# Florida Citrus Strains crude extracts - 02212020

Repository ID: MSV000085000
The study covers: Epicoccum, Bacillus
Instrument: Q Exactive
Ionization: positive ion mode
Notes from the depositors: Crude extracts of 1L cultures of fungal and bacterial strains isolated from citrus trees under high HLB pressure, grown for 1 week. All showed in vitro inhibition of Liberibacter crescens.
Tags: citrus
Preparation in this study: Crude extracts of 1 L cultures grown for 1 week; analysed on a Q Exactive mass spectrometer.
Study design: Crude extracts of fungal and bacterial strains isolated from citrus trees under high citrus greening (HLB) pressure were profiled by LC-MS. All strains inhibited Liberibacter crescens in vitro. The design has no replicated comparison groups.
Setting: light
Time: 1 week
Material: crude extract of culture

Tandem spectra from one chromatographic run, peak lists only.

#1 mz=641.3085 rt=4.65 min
177.0891 [415]
207.0998 [287]
249.1080 [399]
261.1079 [372]
293.1342 [428]
325.1608 [306]
337.1607 [1000]
369.1871 [595]
487.2269 [268]
519.2528 [822]
531.2531 [573]
549.2654 [161]
551.2800 [257]
563.2795 [416]

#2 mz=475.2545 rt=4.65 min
163.0733 [417]
172.0763 [147]
173.0800 [111]
177.0891 [1000]
207.0998 [552]
269.1370 [141]
283.1527 [111]
287.1253 [129]
289.1420 [100]
291.1186 [102]
317.1370 [140]
319.1523 [179]
349.1629 [200]
367.1721 [211]

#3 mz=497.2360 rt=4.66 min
163.0735 [164]
165.0896 [100]
177.0893 [176]
207.1001 [117]
261.1081 [120]
293.1342 [94]
337.1609 [130]
359.1819 [370]
367.1714 [220]
391.2074 [385]
403.1698 [175]
435.1977 [1000]
467.2239 [423]
497.2353 [348]

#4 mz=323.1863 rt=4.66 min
83.0864 [133]
85.0293 [134]
97.1020 [399]
105.0343 [165]
107.0863 [189]
125.0968 [523]
133.0654 [187]
135.0811 [727]
157.0655 [173]
160.0763 [162]
189.1130 [424]
269.1544 [315]
287.1651 [1000]
323.1837 [907]

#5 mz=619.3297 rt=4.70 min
163.0732 [619]
165.0889 [205]
177.0890 [935]
195.0996 [309]
207.0996 [1000]
209.1155 [90]
223.1312 [207]
225.1101 [217]
239.1258 [326]
253.1415 [149]
269.1365 [274]
283.1521 [439]
301.1626 [141]
433.2184 [161]

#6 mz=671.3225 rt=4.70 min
185.0556 [222]
249.1080 [500]
261.1080 [448]
291.1185 [230]
293.1346 [416]
337.1608 [1000]
367.1722 [426]
369.1871 [975]
487.2264 [281]
519.2535 [629]
531.2537 [717]
549.2638 [882]
561.2631 [213]
563.2786 [263]

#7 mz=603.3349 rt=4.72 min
163.0732 [496]
165.0890 [74]
177.0890 [954]
195.0996 [117]
207.0996 [1000]
209.1153 [56]
239.1259 [509]
253.1415 [120]
269.1364 [197]
271.1519 [52]
283.1522 [558]
301.1628 [168]
345.1894 [30]

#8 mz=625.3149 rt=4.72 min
217.0818 [37]
249.1079 [193]
249.1458 [32]
261.1079 [353]
293.1342 [691]
305.1344 [33]
325.1604 [144]
337.1606 [1000]
367.1714 [597]
369.1870 [159]
399.1977 [336]
563.2794 [670]
595.3057 [79]
625.3163 [234]

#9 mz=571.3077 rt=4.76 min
151.0733 [152]
163.0733 [167]
165.0890 [178]
177.0890 [1000]
195.0997 [162]
207.0997 [833]
225.1103 [80]
239.1260 [108]
253.1417 [89]
269.1364 [67]
283.1523 [454]
301.1631 [102]

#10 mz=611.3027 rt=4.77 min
205.0819 [85]
217.0815 [97]
249.1080 [508]
261.1079 [388]
281.1357 [103]
293.1342 [414]
325.1608 [322]
337.1606 [762]
369.1868 [225]
487.2275 [231]
519.2527 [1000]
551.2794 [437]
563.2787 [288]
581.2863 [41]

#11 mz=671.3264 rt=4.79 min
249.1079 [448]
261.1080 [493]
291.1186 [323]
293.1341 [450]
337.1605 [848]
355.1708 [260]
367.1714 [1000]
517.2377 [330]
519.2529 [563]
531.2523 [294]
549.2647 [485]
561.2633 [563]
581.2898 [324]
593.2900 [448]

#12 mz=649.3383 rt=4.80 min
163.0733 [447]
164.0940 [61]
177.0890 [932]
195.0996 [92]
207.0997 [1000]
209.1153 [52]
225.1105 [134]
239.1259 [221]
253.1415 [137]
269.1366 [321]
283.1524 [491]
301.1627 [160]
399.1755 [56]
475.2287 [75]

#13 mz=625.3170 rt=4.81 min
165.0890 [73]
195.0996 [39]
217.0816 [39]
249.1079 [187]
261.1080 [84]
293.1342 [154]
325.1608 [44]
337.1607 [398]
369.1871 [453]
531.2522 [44]
563.2795 [1000]
595.3059 [273]

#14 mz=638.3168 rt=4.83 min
151.0734 [456]
163.0732 [489]
190.0870 [480]
286.1082 [547]
316.1188 [559]
418.1636 [754]
430.1640 [487]
448.1746 [983]
478.1845 [551]
480.2008 [1000]
498.2120 [910]
510.2121 [810]
524.2267 [437]
542.2408 [629]

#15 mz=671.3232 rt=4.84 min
217.0819 [216]
249.1079 [496]
261.1083 [476]
293.1344 [665]
325.1607 [483]
337.1607 [1000]
369.1872 [223]
487.2271 [344]
519.2530 [979]
531.2524 [522]
549.2646 [225]
551.2805 [420]
563.2794 [306]
593.2903 [339]

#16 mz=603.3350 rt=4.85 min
151.0734 [53]
163.0734 [244]
165.0890 [687]
177.0891 [1000]
195.0998 [944]
207.0998 [894]
227.1256 [52]
239.1260 [198]
253.1415 [101]
269.1366 [123]
271.1523 [59]
283.1524 [594]
301.1629 [156]
315.1792 [74]

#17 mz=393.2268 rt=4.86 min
163.0733 [79]
177.0889 [58]
207.0996 [62]
265.0705 [191]
269.1368 [24]
308.0890 [705]
393.2256 [1000]

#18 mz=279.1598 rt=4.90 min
79.0552 [195]
93.0708 [227]
99.0448 [172]
101.0606 [210]
105.0706 [161]
107.0863 [470]
119.0862 [165]
121.1019 [219]
133.1018 [190]
147.0811 [198]
165.0916 [148]
173.1333 [148]
183.1024 [194]
279.1578 [1000]

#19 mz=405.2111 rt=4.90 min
163.0732 [32]
165.0889 [30]
177.0891 [1000]
207.0997 [195]
209.0791 [117]
221.0791 [390]
239.0897 [125]
267.1201 [33]
285.1313 [39]
297.1316 [415]
315.1414 [118]

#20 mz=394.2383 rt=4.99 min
91.0550 [86]
177.0890 [1000]
178.0931 [896]
179.0968 [142]
207.0997 [489]
208.1031 [674]
209.1050 [256]
210.1075 [157]
283.1535 [86]
284.1554 [216]
285.1578 [157]
286.1599 [244]
309.0918 [101]
376.1697 [61]

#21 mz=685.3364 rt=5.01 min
177.0890 [90]
207.0997 [91]
217.0816 [130]
249.1080 [86]
261.1079 [137]
293.1341 [165]
337.1605 [828]
413.2131 [150]
531.2528 [646]
563.2792 [1000]
575.2793 [870]
593.2896 [107]
595.3055 [274]
607.3056 [145]

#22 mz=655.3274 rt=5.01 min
177.0889 [34]
185.0554 [39]
207.0997 [31]
217.0817 [181]
249.1078 [86]
261.1079 [235]
293.1342 [114]
337.1606 [1000]
369.1870 [63]
531.2529 [663]
563.2793 [726]
593.2896 [84]
595.3054 [89]
607.3057 [264]

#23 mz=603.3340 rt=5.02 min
163.0733 [103]
165.0890 [596]
177.0890 [840]
195.0997 [841]
207.0996 [1000]
223.1309 [473]
225.1102 [208]
237.1103 [372]
239.1259 [385]
253.1416 [339]
255.1209 [125]
269.1365 [298]
283.1522 [525]
313.1630 [164]

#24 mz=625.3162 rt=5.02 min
217.0817 [52]
249.1078 [154]
261.1079 [221]
293.1342 [313]
325.1606 [438]
337.1606 [748]
369.1871 [47]
563.2794 [1000]
595.3062 [52]

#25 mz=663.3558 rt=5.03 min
163.0732 [576]
177.0889 [1000]
207.0996 [994]
209.1152 [62]
223.1309 [118]
225.1102 [80]
237.1102 [64]
239.1258 [183]
253.1415 [140]
269.1365 [153]
283.1522 [434]
301.1628 [91]
445.2188 [49]
475.2289 [120]

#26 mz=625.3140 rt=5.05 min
89.0606 [36]
121.0656 [45]
217.0817 [157]
249.1079 [547]
261.1079 [209]
281.1341 [45]
293.1342 [322]
325.1606 [127]
337.1606 [1000]
369.1867 [107]
531.2531 [85]
563.2793 [511]
595.3055 [238]

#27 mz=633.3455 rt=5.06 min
163.0732 [424]
165.0889 [76]
177.0889 [915]
195.0996 [110]
207.0996 [1000]
209.1154 [31]
223.1308 [35]
225.1102 [90]
239.1259 [285]
253.1415 [128]
269.1365 [299]
283.1522 [455]
301.1627 [113]
315.1785 [46]

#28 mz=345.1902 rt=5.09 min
89.0606 [47]
93.0709 [48]
121.0290 [98]
121.0656 [77]
163.0734 [465]
165.0892 [259]
177.0891 [1000]
191.0711 [88]
195.0999 [82]
207.0998 [503]
239.1262 [67]
253.1422 [42]
274.1890 [61]
292.2002 [60]

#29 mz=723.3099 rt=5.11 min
177.0886 [71]
207.0995 [108]
261.1081 [92]
293.1332 [69]
337.1609 [1000]
369.1877 [321]
391.1683 [117]
495.1994 [102]
531.2534 [453]
563.2798 [379]
593.2879 [105]
595.3019 [175]
607.3069 [392]
625.3122 [113]

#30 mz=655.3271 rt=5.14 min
103.0398 [62]
121.0655 [41]
217.0817 [53]
249.1080 [49]
261.1081 [130]
293.1343 [97]
325.1609 [78]
337.1607 [1000]
369.1871 [398]
531.2531 [766]
563.2794 [253]
593.2909 [63]
595.3057 [42]
607.3059 [242]

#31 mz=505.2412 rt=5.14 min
163.0735 [88]
177.0892 [350]
190.0866 [72]
207.0997 [168]
239.1263 [35]
253.1418 [40]
283.1517 [60]
325.1604 [38]
337.1608 [1000]
367.1744 [66]
429.2243 [36]
443.2030 [417]
475.2303 [76]
505.2473 [63]

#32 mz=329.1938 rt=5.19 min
81.0709 [43]
95.0863 [45]
121.0654 [57]
177.0891 [181]
179.1042 [42]
191.1047 [529]
193.1204 [1000]
221.1153 [263]
223.1310 [484]
253.1416 [94]
275.2011 [51]
285.1674 [55]
293.2095 [72]
329.1943 [907]

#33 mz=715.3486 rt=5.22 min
247.0922 [142]
249.1077 [118]
261.1080 [338]
293.1344 [181]
337.1613 [154]
355.1708 [99]
367.1715 [1000]
399.1979 [694]
531.2521 [96]
561.2637 [169]
593.2900 [678]
605.2910 [95]
625.3168 [251]
637.3164 [708]

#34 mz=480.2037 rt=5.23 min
189.1280 [67]
204.0664 [267]
216.0663 [257]
230.0458 [57]
230.0816 [69]
248.0563 [1000]
374.1766 [131]
400.1921 [174]
402.1715 [127]
416.1871 [102]
426.1707 [58]
444.1824 [148]
462.1929 [189]
480.2009 [815]

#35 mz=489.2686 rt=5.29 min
163.0733 [151]
177.0891 [1000]
207.0998 [502]
253.1418 [159]
283.1524 [177]
287.1266 [77]
289.1420 [75]
317.1371 [70]
319.1527 [93]
349.1632 [58]
363.1787 [103]
393.1895 [104]
395.2052 [57]
425.2158 [87]

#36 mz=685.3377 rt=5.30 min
261.1080 [373]
291.1186 [414]
293.1343 [313]
323.1449 [269]
325.1608 [160]
337.1607 [738]
367.1715 [952]
369.1868 [181]
399.1980 [379]
563.2791 [304]
575.2803 [185]
593.2904 [354]
607.3047 [134]
637.3167 [1000]

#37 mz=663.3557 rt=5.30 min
163.0733 [383]
177.0891 [932]
195.0997 [47]
207.0998 [1000]
223.1309 [51]
225.1101 [41]
239.1261 [208]
253.1417 [157]
255.1212 [43]
269.1367 [319]
283.1524 [505]
287.1469 [41]
301.1630 [143]
315.1787 [34]

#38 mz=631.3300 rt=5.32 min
163.0734 [284]
164.0938 [541]
177.0891 [1000]
207.0998 [924]
223.1312 [62]
225.1106 [37]
239.1261 [132]
253.1416 [119]
269.1368 [175]
283.1525 [484]
301.1641 [91]
400.2725 [66]
475.2279 [44]
631.3271 [230]

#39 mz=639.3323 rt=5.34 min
165.0890 [73]
177.0890 [103]
195.0997 [26]
207.0997 [47]
249.1080 [70]
261.1080 [39]
281.1346 [26]
293.1342 [86]
337.1606 [194]
369.1869 [83]
413.2132 [53]
534.2524 [31]
607.3062 [41]
639.3322 [1000]

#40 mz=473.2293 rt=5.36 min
177.0891 [1000]
207.0997 [535]
221.1152 [144]
275.1237 [182]
283.1525 [108]
294.1187 [129]
319.1502 [112]
351.1764 [825]
379.1719 [96]
381.1872 [453]
383.2034 [209]
411.1977 [448]
413.2136 [284]
443.2242 [544]

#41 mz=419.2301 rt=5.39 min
177.0890 [1000]
207.0997 [564]
253.1416 [86]
283.1522 [175]
329.1939 [34]

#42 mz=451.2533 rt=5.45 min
177.0891 [1000]
185.0717 [60]
207.0998 [696]
253.1417 [118]
283.1524 [400]
301.1629 [76]
329.1945 [69]
377.2158 [34]

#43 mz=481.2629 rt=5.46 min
169.0767 [90]
177.0891 [1000]
207.0998 [763]
237.1101 [37]
253.1417 [98]
267.1209 [141]
283.1523 [436]
297.1319 [40]
301.1630 [90]
329.1944 [48]
359.2054 [34]
377.2160 [63]

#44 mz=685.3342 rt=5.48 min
247.0926 [115]
261.1080 [538]
293.1344 [563]
313.1788 [160]
325.1606 [265]
331.1894 [307]
337.1605 [898]
369.1873 [414]
377.2318 [275]
531.2535 [325]
563.2795 [1000]
575.2796 [408]
595.3060 [270]
607.3050 [365]

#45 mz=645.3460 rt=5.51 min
163.0732 [348]
177.0889 [1000]
207.0996 [814]
223.1309 [52]
225.1101 [41]
237.1101 [37]
239.1258 [106]
253.1415 [113]
255.1209 [41]
269.1366 [50]
283.1522 [345]
301.1628 [60]
521.2712 [42]

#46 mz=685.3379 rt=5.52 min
217.0812 [109]
247.0927 [93]
249.1074 [120]
261.1081 [554]
293.1344 [564]
325.1609 [262]
337.1608 [854]
369.1868 [359]
531.2522 [392]
563.2794 [1000]
575.2795 [450]
593.2884 [106]
595.3057 [336]
607.3062 [420]

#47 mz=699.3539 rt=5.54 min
177.0890 [132]
207.0998 [84]
261.1079 [68]
293.1342 [108]
337.1605 [126]
369.1867 [36]
413.2135 [78]
575.2791 [39]
607.3056 [79]
639.3322 [45]
651.3321 [1000]

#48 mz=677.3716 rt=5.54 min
163.0733 [371]
177.0890 [1000]
207.0997 [934]
209.1153 [38]
223.1309 [76]
237.1103 [69]
239.1259 [165]
253.1416 [160]
255.1209 [36]
269.1364 [62]
283.1522 [422]
301.1628 [54]
475.2289 [41]
521.2713 [83]

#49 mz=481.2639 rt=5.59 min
169.0767 [40]
177.0891 [1000]
207.0997 [742]
223.1311 [40]
248.0559 [42]
249.0598 [33]
253.1417 [210]
269.1364 [31]
283.1523 [478]
301.1630 [100]
329.1944 [85]
359.2055 [41]
377.2156 [75]

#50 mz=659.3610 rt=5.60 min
163.0733 [101]
177.0890 [1000]
207.0997 [891]
223.1310 [71]
237.1103 [50]
239.1259 [44]
253.1416 [104]
269.1367 [57]
283.1523 [524]
301.1628 [61]
475.2285 [51]

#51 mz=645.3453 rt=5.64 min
163.0732 [375]
177.0889 [955]
193.1204 [50]
207.0996 [1000]
209.1151 [50]
223.1309 [130]
237.1102 [81]
239.1258 [188]
253.1415 [124]
269.1365 [224]
283.1522 [379]
301.1628 [98]
445.2182 [55]
475.2289 [133]

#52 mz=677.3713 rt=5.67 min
163.0732 [421]
177.0890 [1000]
195.0997 [44]
207.0997 [967]
209.1156 [40]
223.1311 [63]
225.1102 [102]
237.1100 [60]
239.1259 [160]
253.1416 [141]
269.1366 [126]
283.1522 [444]
301.1627 [114]
475.2285 [52]

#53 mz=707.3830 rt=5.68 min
163.0733 [360]
177.0890 [1000]
207.0997 [971]
223.1313 [73]
239.1261 [176]
253.1416 [218]
269.1366 [133]
283.1523 [480]
301.1634 [98]
337.1609 [70]
377.2145 [75]
394.2213 [63]
475.2287 [58]
551.2808 [60]

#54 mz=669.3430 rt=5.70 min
261.1079 [167]
293.1342 [323]
325.1606 [682]
337.1606 [1000]
607.3055 [233]
639.3321 [238]

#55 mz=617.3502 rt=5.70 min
165.0889 [618]
177.0889 [870]
195.0996 [844]
207.0996 [1000]
223.1309 [291]
225.1101 [162]
237.1102 [385]
239.1258 [216]
253.1415 [285]
255.1207 [79]
269.1365 [174]
271.1522 [128]
283.1521 [467]
313.1628 [184]

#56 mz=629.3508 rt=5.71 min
177.0890 [1000]
207.0997 [814]
253.1417 [48]
269.1368 [34]
283.1523 [520]
301.1629 [92]

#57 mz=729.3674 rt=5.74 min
177.0891 [219]
207.0997 [136]
261.1080 [259]
291.1195 [109]
293.1337 [180]
323.1446 [182]
337.1607 [569]
413.2127 [100]
575.2814 [88]
605.2902 [278]
607.3047 [133]
637.3170 [447]
669.3433 [128]
681.3429 [1000]

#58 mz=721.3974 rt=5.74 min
163.0732 [115]
177.0890 [1000]
207.0997 [879]
223.1310 [96]
237.1103 [177]
239.1255 [42]
253.1416 [293]
269.1366 [54]
283.1522 [383]
299.1837 [78]
301.1625 [43]
313.1627 [76]
329.1943 [104]
597.3234 [145]

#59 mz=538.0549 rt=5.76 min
128.9436 [100]
223.9774 [80]
249.0665 [137]
263.0461 [110]
275.0823 [79]
277.0617 [1000]
301.0616 [73]
316.9992 [141]
344.9942 [312]
355.0150 [319]
383.0099 [952]
401.0205 [300]
419.0312 [274]
449.0242 [133]

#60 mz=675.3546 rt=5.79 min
163.0733 [344]
177.0890 [965]
193.1203 [32]
207.0996 [1000]
209.1150 [43]
223.1308 [95]
237.1101 [58]
239.1259 [187]
253.1418 [143]
269.1366 [193]
283.1523 [366]
301.1628 [93]
445.2184 [31]
475.2293 [96]

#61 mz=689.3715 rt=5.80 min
163.0732 [85]
177.0890 [1000]
193.1206 [38]
207.0996 [949]
223.1310 [80]
237.1102 [59]
239.1253 [44]
253.1416 [148]
269.1364 [68]
283.1522 [525]
301.1628 [119]
445.2182 [35]
475.2291 [62]

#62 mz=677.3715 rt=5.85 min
163.0733 [205]
177.0890 [1000]
195.0998 [42]
207.0997 [976]
239.1258 [111]
253.1416 [160]
269.1367 [130]
283.1523 [543]
301.1628 [155]
353.2308 [54]

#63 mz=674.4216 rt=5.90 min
126.0253 [78]
127.0331 [63]
185.0988 [1000]
186.1066 [112]
229.0889 [51]
230.0966 [157]
347.1839 [130]
348.1875 [193]
349.1917 [173]
350.1935 [89]
350.2323 [43]
630.4318 [132]
674.4221 [131]

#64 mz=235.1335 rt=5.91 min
81.0708 [395]
83.0137 [224]
95.0864 [412]
97.0656 [805]
111.0812 [212]
125.0604 [1000]
133.1018 [221]
139.0760 [545]
151.1124 [209]
153.0553 [881]
154.0631 [565]
179.1073 [642]
189.1283 [201]
235.1324 [703]

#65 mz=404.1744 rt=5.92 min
227.0598 [53]
245.0703 [53]
319.1589 [85]
337.1693 [35]
345.1384 [124]
363.1490 [1000]
381.1598 [784]
404.1751 [82]

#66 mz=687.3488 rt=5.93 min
319.1596 [46]
345.1380 [58]
347.1830 [89]
363.1492 [1000]
381.1599 [986]
404.1753 [94]
687.3436 [107]

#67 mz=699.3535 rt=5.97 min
261.1080 [253]
291.1186 [392]
293.1339 [183]
323.1448 [176]
325.1606 [182]
337.1607 [945]
355.1713 [98]
367.1714 [907]
369.1888 [177]
399.1976 [264]
607.3060 [258]
637.3165 [1000]
651.3318 [127]
669.3428 [138]

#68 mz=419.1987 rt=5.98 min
163.0733 [152]
177.0890 [498]
186.0919 [31]
207.0997 [278]
224.1079 [73]
228.1026 [168]
239.1259 [50]
242.1184 [323]
243.1262 [173]
244.1341 [382]
253.1417 [85]
269.1369 [44]
283.1524 [41]
419.1978 [1000]

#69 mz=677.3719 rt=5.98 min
163.0732 [177]
177.0890 [1000]
207.0996 [999]
239.1258 [105]
253.1416 [164]
269.1364 [180]
283.1522 [623]
301.1628 [185]
315.1786 [33]
345.1898 [31]

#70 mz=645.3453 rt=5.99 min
103.0762 [69]
161.1178 [30]
163.0733 [141]
177.0890 [1000]
207.0997 [922]
239.1253 [58]
253.1416 [120]
269.1365 [148]
283.1523 [520]
301.1629 [127]

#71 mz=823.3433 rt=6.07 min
134.0606 [31]
149.0967 [159]
204.0663 [159]
216.0663 [110]
230.0457 [47]
230.0818 [30]
248.0562 [1000]
296.0927 [83]
348.1606 [77]
350.1762 [41]
358.1450 [54]
376.1557 [131]
394.1663 [177]
412.1768 [525]

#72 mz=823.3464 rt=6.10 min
149.0968 [176]
204.0664 [178]
216.0666 [105]
230.0457 [44]
230.0819 [36]
248.0563 [1000]
258.0767 [31]
296.0926 [101]
348.1608 [97]
350.1761 [56]
358.1453 [63]
376.1560 [162]
394.1666 [255]
412.1771 [828]

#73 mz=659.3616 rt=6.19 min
163.0731 [192]
177.0888 [1000]
207.0995 [761]
239.1257 [77]
253.1413 [77]
269.1363 [75]
283.1520 [302]
301.1626 [45]

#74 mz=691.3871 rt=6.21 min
163.0731 [208]
177.0889 [1000]
207.0995 [914]
237.1100 [32]
239.1257 [100]
253.1414 [105]
269.1364 [83]
283.1520 [498]
301.1628 [43]
329.1941 [35]
359.2045 [45]
597.3234 [43]

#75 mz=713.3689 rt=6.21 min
177.0890 [127]
207.0995 [81]
261.1078 [54]
337.1605 [222]
369.1869 [97]
413.2133 [78]
651.3320 [1000]
683.3581 [96]

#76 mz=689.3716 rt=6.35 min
163.0733 [199]
177.0890 [1000]
207.0997 [915]
239.1260 [95]
253.1417 [109]
269.1366 [95]
283.1523 [462]
301.1629 [96]
329.1944 [32]
359.2049 [30]
377.2156 [51]

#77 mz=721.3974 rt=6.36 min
163.0733 [164]
177.0890 [1000]
207.0997 [957]
223.1308 [32]
237.1102 [33]
239.1259 [87]
253.1416 [141]
269.1366 [94]
283.1523 [521]
301.1628 [107]
329.1942 [45]
359.2050 [34]
377.2157 [66]

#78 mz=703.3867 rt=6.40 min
103.0762 [39]
177.0890 [1000]
207.0997 [828]
253.1413 [57]
283.1524 [468]
301.1627 [93]
377.2152 [47]

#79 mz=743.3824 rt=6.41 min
177.0891 [70]
207.0997 [46]
305.1344 [56]
337.1606 [1000]
367.1714 [992]
369.1869 [606]
399.1970 [62]
681.3428 [263]
713.3691 [391]

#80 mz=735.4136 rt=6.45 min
177.0889 [1000]
193.1203 [52]
207.0996 [856]
223.1308 [81]
237.1102 [56]
253.1415 [176]
269.1366 [34]
283.1521 [461]
301.1628 [73]
329.1941 [169]
377.2155 [40]
475.2285 [49]

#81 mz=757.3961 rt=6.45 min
177.0889 [160]
207.0994 [88]
305.1359 [17]
337.1607 [435]
369.1867 [16]
381.1857 [66]
383.2040 [18]
397.1840 [20]
413.2151 [26]
727.3862 [26]
757.3955 [1000]

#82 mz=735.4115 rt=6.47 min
177.0890 [1000]
193.1206 [48]
207.0997 [711]
223.1305 [66]
237.1102 [40]
253.1417 [147]
269.1373 [39]
283.1523 [395]
301.1624 [62]
329.1938 [124]
377.2155 [33]
475.2280 [35]

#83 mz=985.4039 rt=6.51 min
226.0481 [32]
252.0275 [77]
257.1520 [245]
270.0384 [76]
288.0487 [94]
369.1318 [66]
382.1637 [186]
458.1957 [208]
486.1904 [1000]
504.2008 [764]

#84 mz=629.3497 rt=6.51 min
177.0889 [1000]
207.0996 [795]
253.1413 [54]
283.1522 [534]
301.1626 [70]

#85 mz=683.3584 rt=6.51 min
337.1606 [1000]
369.1869 [213]
683.3582 [202]

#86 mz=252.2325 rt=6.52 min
81.0708 [868]
83.0864 [351]
95.0864 [1000]
109.1019 [562]
119.0862 [286]
121.1019 [294]
123.1175 [324]
133.1017 [414]
135.1173 [288]
137.1330 [289]
147.1174 [319]
217.1958 [897]
235.2065 [577]
252.2319 [952]

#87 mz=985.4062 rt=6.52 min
226.0476 [30]
252.0266 [81]
257.1519 [233]
270.0393 [60]
288.0490 [82]
369.1320 [59]
382.1638 [217]
458.1967 [227]
486.1905 [1000]
504.2010 [916]

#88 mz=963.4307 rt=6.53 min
134.0605 [77]
173.1334 [171]
201.1278 [80]
204.0663 [379]
216.0665 [153]
243.1390 [56]
246.0770 [71]
248.0562 [1000]
258.0774 [166]
400.1923 [215]
402.2089 [56]
428.1877 [130]
446.1979 [239]
464.2089 [178]

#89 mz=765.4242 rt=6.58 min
177.0890 [1000]
207.0997 [704]
223.1308 [33]
237.1099 [31]
253.1417 [119]
267.1205 [42]
283.1523 [378]
301.1630 [62]
329.1942 [78]
377.2159 [32]

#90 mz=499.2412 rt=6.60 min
173.1332 [35]
248.0563 [60]
457.2195 [155]
458.2223 [1000]

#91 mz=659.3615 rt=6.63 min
144.0816 [34]
163.0734 [67]
172.1340 [67]
177.0891 [1000]
190.0869 [173]
207.0997 [893]
253.1415 [77]
269.1369 [64]
283.1522 [559]
298.2747 [36]
301.1625 [109]
338.2673 [32]
